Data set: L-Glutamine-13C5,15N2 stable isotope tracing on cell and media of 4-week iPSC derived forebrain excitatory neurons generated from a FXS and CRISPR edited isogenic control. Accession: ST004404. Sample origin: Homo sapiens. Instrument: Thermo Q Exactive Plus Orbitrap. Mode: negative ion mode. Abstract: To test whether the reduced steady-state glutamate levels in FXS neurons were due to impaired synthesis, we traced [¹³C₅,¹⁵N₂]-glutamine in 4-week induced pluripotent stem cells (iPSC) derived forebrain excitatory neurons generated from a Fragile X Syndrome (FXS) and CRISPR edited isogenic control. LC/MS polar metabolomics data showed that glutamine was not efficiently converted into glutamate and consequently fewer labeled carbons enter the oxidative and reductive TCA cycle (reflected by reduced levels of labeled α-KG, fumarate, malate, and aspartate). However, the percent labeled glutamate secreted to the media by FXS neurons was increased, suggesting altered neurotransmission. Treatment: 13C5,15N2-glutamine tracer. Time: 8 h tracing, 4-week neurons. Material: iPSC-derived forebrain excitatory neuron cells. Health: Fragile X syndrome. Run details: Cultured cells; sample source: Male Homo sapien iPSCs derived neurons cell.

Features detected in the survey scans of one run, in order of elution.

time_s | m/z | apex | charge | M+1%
223 | 266.116 | 3.8e5 | - | -
223 | 220.084 | 3.6e5 | - | -
223 | 242.068 | 3.3e5 | - | -
223 | 106.036 | 3.3e5 | - | -
223 | 270.111 | 3.2e5 | - | -
223 | 222.078 | 3.1e5 | - | -
223 | 217.084 | 3.0e5 | - | -
223 | 211.062 | 2.8e5 | - | -
223 | 239.068 | 2.7e5 | - | -
223 | 235.074 | 2.6e5 | - | -
223 | 249.089 | 2.6e5 | - | -
223 | 231.100 | 2.6e5 | - | -
223 | 231.088 | 2.5e5 | - | -
223 | 280.096 | 2.5e5 | - | -
223 | 227.093 | 2.5e5 | - | -
223 | 258.100 | 2.3e5 | - | -
223 | 291.111 | 2.1e5 | - | -
223 | 254.116 | 2.0e5 | - | -
223 | 146.024 | 1.9e5 | - | -
223 | 254.080 | 1.8e5 | - | -
223 | 298.106 | 1.8e5 | - | -
223 | 148.087 | 1.7e5 | - | -
223 | 284.090 | 1.6e5 | - | -
223 | 223.083 | 1.6e5 | - | -
223 | 234.063 | 1.6e5 | - | -
223 | 262.095 | 1.5e5 | - | -
223 | 312.122 | 1.4e5 | - | -
223 | 293.127 | 1.4e5 | - | -
223 | 266.080 | 1.4e5 | - | -
223 | 224.069 | 1.3e5 | - | -
223 | 265.096 | 1.3e5 | - | -
223 | 221.154 | 1.3e5 | - | -
223 | 254.069 | 1.3e5 | - | -
223 | 262.085 | 1.3e5 | - | -
223 | 299.126 | 1.3e5 | - | -
223 | 268.121 | 1.2e5 | - | -
223 | 243.064 | 1.2e5 | - | -
223 | 247.073 | 1.2e5 | - | -
223 | 307.143 | 1.2e5 | - | -
223 | 297.111 | 1.2e5 | - | -
